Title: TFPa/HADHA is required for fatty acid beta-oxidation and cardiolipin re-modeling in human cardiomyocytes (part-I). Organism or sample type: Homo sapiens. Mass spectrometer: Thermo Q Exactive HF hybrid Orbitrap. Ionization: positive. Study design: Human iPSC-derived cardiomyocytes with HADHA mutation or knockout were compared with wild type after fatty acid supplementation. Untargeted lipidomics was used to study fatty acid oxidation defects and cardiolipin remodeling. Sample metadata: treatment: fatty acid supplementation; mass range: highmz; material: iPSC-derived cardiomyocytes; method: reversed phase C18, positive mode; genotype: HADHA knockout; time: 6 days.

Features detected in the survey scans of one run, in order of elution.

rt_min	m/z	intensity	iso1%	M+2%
9.91	1726.497	4.3e4	-	-
9.92	1504.022	3.9e5	79	45
9.92	1526.002	1.7e5	102	-
9.92	1547.988	1.4e5	73	-
9.93	1664.907	3.9e4	89	72
9.93	1649.462	8.5e4	100	-
9.94	1241.988	6.2e4	85	41
9.94	1535.361	4.2e4	-	-
9.95	1534.356	4.3e4	-	-
9.96	1683.441	3.9e5	-	-
9.96	1560.372	9.1e4	112	62
9.98	1783.481	3.8e5	-	-
9.98	1809.497	3.4e5	-	-
9.98	1701.493	2.0e5	118	70
9.98	1586.389	1.6e5	110	68
9.98	1684.444	1.3e5	-	-
9.98	1525.083	1.2e5	73	41
9.98	1675.477	1.2e5	110	67
9.98	1508.057	1.2e5	86	39
9.98	1268.003	5.4e4	91	49
9.98	1764.394	4.5e4	133	-
9.98	1851.384	4.2e4	93	66
9.98	1612.404	1.6e5	105	65
9.98	1530.037	7.6e4	74	37
9.98	1748.437	4.5e4	-	-
9.98	1722.422	3.9e4	132	81
10.00	1727.508	2.9e5	121	76
10.00	1792.424	8.5e4	66	37
10.00	1639.424	8.0e4	-	-
10.00	1816.437	7.4e4	-	-
10.00	1875.399	5.3e4	114	-
10.00	1737.479	7.6e4	31	-
10.01	1753.524	2.7e5	125	73
10.01	1877.400	5.2e4	68	57
10.01	1749.441	5.1e4	69	-
10.01	1640.425	4.7e4	62	-
10.01	1467.006	4.2e4	-	-
10.01	1874.392	4.1e4	-	-
10.01	1779.539	1.3e5	99	64
10.01	1817.441	9.9e4	79	50
10.01	1638.421	8.6e4	-	-
10.01	1790.415	6.9e4	117	-
10.01	1774.452	5.3e4	119	-
10.05	1294.020	5.5e4	90	36
10.08	1834.510	1.6e5	124	-
10.08	1860.525	9.9e4	133	-
10.08	1886.539	5.3e4	114	-
10.11	1379.996	2.0e5	-	-
10.11	1397.024	1.7e5	85	-
10.11	1446.944	4.6e4	-	-
10.11	1806.561	3.9e4	60	-
10.11	1695.452	4.5e4	-	-
10.12	1381.000	1.4e5	49	15
10.12	1401.979	1.2e5	88	52
10.12	1399.031	6.5e4	29	-
10.12	1445.942	5.4e4	-	-
10.12	1423.958	5.3e4	-	-
10.12	1722.472	4.6e4	-	-
10.13	1449.973	2.0e5	-	-
10.13	1694.449	4.0e4	-	-
10.13	1720.464	5.2e4	-	-
10.14	1427.993	3.5e5	85	51
10.14	1721.468	5.9e4	-	-
10.14	1426.050	5.3e4	21	-
10.14	1450.977	1.7e5	-	-
10.14	1471.956	1.5e5	81	-
10.14	1746.480	4.7e4	111	73
10.14	1529.915	4.6e4	104	91
10.15	1424.960	4.9e4	-	-
10.16	1475.987	1.4e5	88	-
10.16	1497.971	1.1e5	82	-
10.19	1523.987	7.2e4	78	-
10.21	1454.008	3.1e5	85	-
10.21	1480.023	2.4e5	-	-
10.21	1502.002	1.1e5	-	-
10.21	1435.036	7.4e4	24	-
10.23	1732.462	4.1e5	130	-
10.23	1475.068	4.1e5	75	36
10.23	1862.540	3.4e5	126	91
10.23	1481.027	2.0e5	-	-
10.23	1434.033	1.9e5	-	-
10.23	1484.055	1.7e5	77	36
10.23	1451.061	1.6e5	26	-
10.23	1501.083	1.6e5	72	32
10.23	1350.372	1.1e5	127	-
10.23	1503.007	1.0e5	-	-
10.23	1888.555	8.6e4	112	77
10.23	1842.445	5.6e4	136	-
10.23	1857.585	4.6e4	123	89
10.23	1894.487	3.8e4	161	-
10.23	1773.499	3.8e4	72	-
10.23	1497.054	3.6e4	-	-
10.23	1458.041	4.3e5	86	39
10.23	1779.540	2.6e5	120	79
10.23	1805.555	2.2e5	137	87
10.23	1753.524	1.7e5	124	-
10.23	1831.570	1.2e5	142	97
10.23	1506.036	7.9e4	82	63
10.23	1471.038	7.3e4	74	-
10.23	1469.019	5.2e4	77	-
10.23	1868.465	4.9e4	170	-
10.23	1727.510	5.9e4	102	-
10.24	1834.591	4.2e4	-	-
10.25	1656.429	3.8e5	112	-
10.25	1651.476	4.2e4	129	-
10.26	1677.493	1.4e5	124	-
10.26	1510.070	3.8e4	87	42
10.26	1704.511	2.3e5	-	-
10.28	1580.399	3.4e5	102	61
10.28	1703.507	1.9e5	-	-
10.28	1575.443	9.8e4	111	58
10.28	1450.276	8.2e4	104	62
10.28	1766.409	3.7e4	128	-
10.28	1793.432	5.7e4	-	-
10.29	1601.460	4.1e5	114	65
10.29	1729.523	2.1e5	129	-
10.29	1476.293	1.1e5	106	54
10.30	1690.380	4.2e4	149	98
10.31	1217.987	7.0e4	83	42
10.31	1648.404	6.3e4	123	66
10.31	1792.430	4.8e4	-	-
10.31	1502.308	4.2e4	125	58
10.32	1674.419	9.2e4	117	74
10.32	1755.540	1.8e5	140	-
10.32	1716.390	1.0e5	120	108
10.32	1244.002	6.3e4	91	-
10.32	1774.362	4.0e4	155	-
10.33	1742.409	1.8e5	139	-
10.33	1781.556	1.4e5	118	-
10.33	1700.434	1.3e5	114	67
10.33	1800.376	8.3e4	98	80
10.33	1827.395	7.4e4	116	-
10.33	1775.505	4.7e4	-	-
10.33	1726.448	1.1e5	-	-
10.33	1818.448	4.5e4	164	-
10.33	1748.483	3.9e4	140	-
10.34	1527.098	5.0e4	84	-
10.34	1769.435	3.1e5	86	52
10.34	1685.586	9.9e4	60	-
10.34	1710.681	9.5e4	122	-
10.34	1829.396	6.7e4	76	65
10.34	1710.741	6.6e4	115	-
10.34	1684.720	6.4e4	114	70
10.34	1826.391	5.9e4	-	-
10.34	1888.351	3.7e4	-	-
10.34	1913.365	3.6e4	-	-
10.36	1772.442	1.1e5	-	-
10.36	1796.453	2.8e5	-	-
10.36	1768.429	2.1e5	-	-
10.36	1727.451	1.4e5	65	23
10.36	1798.460	1.3e5	54	-
10.36	1854.409	9.0e4	-	-
10.36	1737.214	6.1e4	-	-
10.36	1710.204	5.5e4	105	-
10.36	1912.370	4.9e4	-	-
10.36	1774.473	4.9e4	-	-
10.37	1752.461	1.1e5	131	-
10.38	1773.442	5.4e4	-	-
10.39	1794.449	2.5e5	131	-
10.39	1820.466	2.0e5	140	-
10.39	1797.454	1.8e5	-	-
10.39	1778.479	1.1e5	129	92
10.39	1754.471	1.0e5	29	-
10.39	1804.485	9.6e4	103	69
10.39	1737.626	9.4e4	-	-
10.39	1736.764	8.0e4	123	72
10.39	1855.409	7.3e4	84	65
10.39	1882.429	6.9e4	-	-
10.39	1852.403	6.1e4	149	-
10.39	1807.563	5.0e4	-	-
10.39	1762.787	4.8e4	127	-
10.39	1712.747	4.3e4	-	-
10.39	1737.849	3.6e4	-	-
10.39	1831.512	8.5e4	41	-
10.40	1881.428	7.0e4	-	-
10.40	1808.577	6.7e4	-	-
10.40	1830.504	4.8e4	-	-
10.40	1833.584	4.2e4	124	-
10.40	1937.384	4.1e4	-	-
10.40	1883.436	3.8e4	-	-
10.41	1846.485	1.0e5	136	-
10.41	1878.426	6.3e4	-	-
10.41	1940.380	3.8e4	-	-
10.42	1763.642	5.8e4	-	-
10.42	1838.540	2.4e5	141	-
10.42	1864.557	1.5e5	125	-
10.42	1848.489	1.4e5	67	32
10.42	1879.427	9.0e4	103	-
10.42	1642.451	7.8e4	131	66
10.42	1891.577	7.1e4	-	-
10.42	1616.435	6.1e4	89	56
10.42	1874.509	6.0e4	-	-
10.42	1762.725	5.9e4	-	-
10.42	1763.787	5.4e4	56	-
10.42	1938.385	5.2e4	94	-
10.42	1904.439	4.9e4	132	-
10.42	1761.479	3.8e4	-	-
10.43	1270.018	5.4e4	69	48
10.46	1770.518	7.6e4	103	-
10.46	1668.466	7.3e4	107	60
10.46	1744.501	6.9e4	90	-
10.46	1786.570	6.5e4	-	-
10.46	1297.038	5.2e4	48	-
10.46	1796.537	4.3e4	122	-
10.46	1719.486	4.2e4	-	-
10.46	1931.464	3.6e4	-	-
10.47	1435.046	7.5e4	-	-
10.47	1451.067	7.5e4	-	-
10.47	1296.034	5.5e4	-	-
10.47	1408.023	4.7e4	77	-
10.47	1425.052	4.3e4	70	29
10.49	1724.496	1.4e5	118	-
10.49	1698.480	1.0e5	95	66
10.49	1434.041	8.4e4	-	-
10.49	1452.073	5.9e4	52	-
10.49	1727.506	4.8e4	32	-
10.49	1812.527	4.1e4	-	-
10.49	1672.466	4.0e4	109	70
10.51	1726.502	1.0e5	-	-
10.51	1424.390	7.9e4	141	-
10.51	1752.518	1.2e5	42	18
10.51	1890.575	5.1e4	-	-
10.52	1750.511	1.6e5	-	-
10.54	1751.514	1.9e5	-	-
10.54	1899.518	4.3e4	-	-
10.55	1776.527	1.4e5	-	-
10.55	1461.061	8.5e4	-	-
10.55	1483.044	5.1e4	-	-
10.56	1892.588	1.9e5	130	81
10.56	1777.530	1.7e5	62	29
10.56	1835.603	1.3e5	129	92
10.56	1460.057	9.7e4	-	-
10.56	1477.083	8.2e4	88	-
10.56	1786.587	4.6e4	29	-
10.56	1900.519	4.0e4	75	41
10.56	1462.064	4.0e4	37	-
10.57	1809.587	1.6e5	119	78
10.57	1746.516	9.8e4	116	66
10.57	1720.499	8.8e4	130	76
10.57	1802.542	8.7e4	125	85
10.57	1773.534	8.5e4	64	-
10.57	1759.563	8.1e4	37	-
10.57	1861.618	7.7e4	123	84
10.57	1819.557	4.8e4	-	-
10.57	1828.560	4.0e4	-	-
10.57	1694.484	6.5e4	102	66
10.63	1918.604	4.3e4	129	108
10.63	1322.053	4.9e4	92	-
10.65	1835.603	1.1e5	148	98
10.65	1811.598	1.1e5	-	-
10.65	1796.534	8.8e4	135	102
10.65	1770.520	6.4e4	135	-
10.65	1829.563	5.1e4	-	-
10.66	1220.002	5.1e4	88	41
10.67	1707.535	1.6e5	117	-
10.67	1720.502	8.9e4	129	93
10.67	1246.016	5.2e4	92	51
10.67	1668.469	4.3e4	108	-
10.68	1726.504	5.6e4	96	61
10.69	1785.586	3.6e5	122	-
10.69	1746.437	2.1e5	147	-
10.69	1694.495	1.1e5	93	89
10.69	1678.447	1.0e5	118	93
10.69	1663.601	9.6e4	-	-
10.69	1720.422	9.4e4	104	83
10.69	1822.472	8.7e4	102	-
10.69	1752.519	7.9e4	136	55
10.69	1662.730	7.3e4	112	64
10.69	1779.529	6.5e4	54	46
10.69	1805.410	6.0e4	96	-
10.69	1830.415	5.4e4	127	-
10.69	1471.031	3.7e4	-	-
10.69	1848.495	4.3e4	159	-
10.70	1706.471	1.4e5	-	-
10.70	1506.336	9.2e4	-	-
10.70	1751.459	6.1e4	-	-
10.71	1772.456	2.4e5	136	-
10.71	1688.694	1.4e5	151	-
10.71	1812.604	1.3e5	-	-
10.71	1704.468	1.8e5	107	-
10.71	1730.480	1.8e5	103	-
10.71	1688.750	1.3e5	115	65
10.71	1714.770	1.3e5	-	-
10.71	1716.780	1.0e5	-	-
10.71	1683.795	9.0e4	135	81
10.71	1480.325	8.6e4	95	61
10.72	1690.620	4.2e4	-	-
10.73	1715.774	1.6e5	-	-
10.73	1714.714	1.6e5	-	-
10.73	1756.493	1.6e5	-	-
10.73	1783.508	1.5e5	-	-
10.73	1709.814	1.0e5	126	-
10.73	1684.660	9.7e4	-	-
10.75	1798.476	2.7e5	118	95
10.75	1757.492	1.8e5	78	36
10.75	1319.232	1.5e5	98	44
10.75	1732.487	1.4e5	-	-
10.75	1507.342	1.1e5	55	16
10.75	1809.527	1.1e5	-	-
10.75	1741.661	1.0e5	-	-
10.75	1740.794	9.8e4	123	87
10.75	1720.530	9.0e4	-	-
10.75	1736.838	8.7e4	-	-
10.75	1532.355	8.6e4	111	63
10.75	1293.216	8.4e4	120	-
10.75	1804.517	5.0e4	-	-
10.75	1452.998	4.0e4	-	-
10.75	1782.505	1.3e5	-	-
10.75	1784.516	9.1e4	-	-
10.76	1860.444	5.5e4	-	-
10.76	1824.495	1.9e5	147	-
10.76	1498.409	1.1e5	-	-
10.76	1767.819	6.7e4	-	-
10.76	1856.429	5.2e4	135	-
10.77	1851.517	1.8e5	-	-
10.77	1808.520	8.3e4	110	104
10.77	1836.539	5.3e4	-	-
10.77	1916.398	3.8e4	-	-
10.77	1499.410	2.2e5	95	78
10.77	1455.008	4.2e4	-	-
10.78	1813.615	3.3e5	120	80
10.78	1852.518	1.8e5	64	37
10.78	1850.511	1.4e5	-	-
10.78	1791.610	1.0e5	-	-
10.78	1877.532	7.6e4	105	89
10.78	1882.451	7.0e4	123	-
10.78	1834.531	6.6e4	119	-
10.78	1911.476	6.1e4	76	56
10.78	1968.433	4.9e4	95	76
10.78	1273.037	4.8e4	-	-
10.78	1823.591	4.3e4	-	-
10.78	1458.033	4.1e4	55	-
10.78	1935.490	4.0e4	-	-
10.78	1785.518	3.8e4	-	-
10.78	1670.480	6.3e4	133	-
10.78	1908.473	5.4e4	-	-
10.78	1895.609	5.0e4	-	-
10.78	1469.019	3.7e4	65	86
10.79	1910.475	8.7e4	-	-
10.79	1943.418	4.8e4	76	-
10.79	1876.525	4.7e4	-	-
10.79	1774.548	2.6e5	126	-
10.79	1696.498	1.6e5	114	-
10.79	1272.036	5.5e4	-	-
10.80	1748.530	3.2e5	116	-
10.80	1936.492	3.6e4	83	-
10.80	1801.570	1.7e5	71	-
10.80	1909.476	6.0e4	-	-
10.81	1722.514	2.4e5	124	-
10.81	1800.569	1.4e5	-	-
10.81	1869.590	7.0e4	-	-
10.82	1298.049	6.3e4	97	52
10.82	1730.530	4.9e4	84	-
10.83	1729.528	5.6e4	-	-
10.83	1827.587	5.5e4	-	-
10.85	1672.498	1.9e5	109	73
10.85	1646.482	9.2e4	115	71
10.85	1324.066	5.1e4	89	47
10.85	1826.580	4.4e4	-	-
10.85	1698.514	2.9e5	-	-
10.85	1840.637	1.4e5	64	27
10.85	1701.525	8.2e4	47	-
10.87	1839.634	1.2e5	-	-
10.89	1870.603	3.7e5	132	91
10.89	1699.517	3.5e5	58	-
10.89	1785.588	3.1e5	122	-
10.89	1759.573	1.8e5	119	-
10.89	1733.552	7.8e4	101	-
10.89	1604.471	7.5e4	124	-
10.89	1707.532	6.3e4	-	-
10.89	1865.650	5.9e4	139	107
10.89	1668.546	5.1e4	47	16
10.89	1639.517	3.7e4	105	78
10.90	1811.606	1.6e5	119	-
10.90	1896.619	1.5e5	129	90
10.90	1606.478	5.4e4	-	-
10.91	1691.546	2.9e5	106	74
10.91	1630.488	2.2e5	107	66
10.91	1665.531	1.2e5	111	78
10.91	1745.592	7.3e4	121	90
10.91	1771.611	4.8e4	130	94
10.91	1265.064	3.9e4	77	-
10.91	1717.562	1.4e5	108	98
10.91	1661.494	7.0e4	69	-
10.91	1626.537	4.3e4	64	23
10.91	1806.569	9.1e4	107	65
10.92	1656.504	4.0e5	118	67
10.92	1708.536	1.5e5	94	55
10.92	1712.524	9.3e4	109	-
10.92	1829.597	6.6e4	-	-
10.92	1922.638	3.9e4	111	94
10.92	1625.535	3.9e4	-	-
10.92	1682.520	3.0e5	117	70
10.92	1802.577	2.3e5	125	76
10.92	1660.497	8.4e4	-	-
10.92	1651.552	5.8e4	115	69
10.92	1738.547	4.2e4	112	-
10.92	1832.589	4.2e4	118	68
10.92	1677.570	4.2e4	125	82
10.93	1686.504	1.1e5	98	62
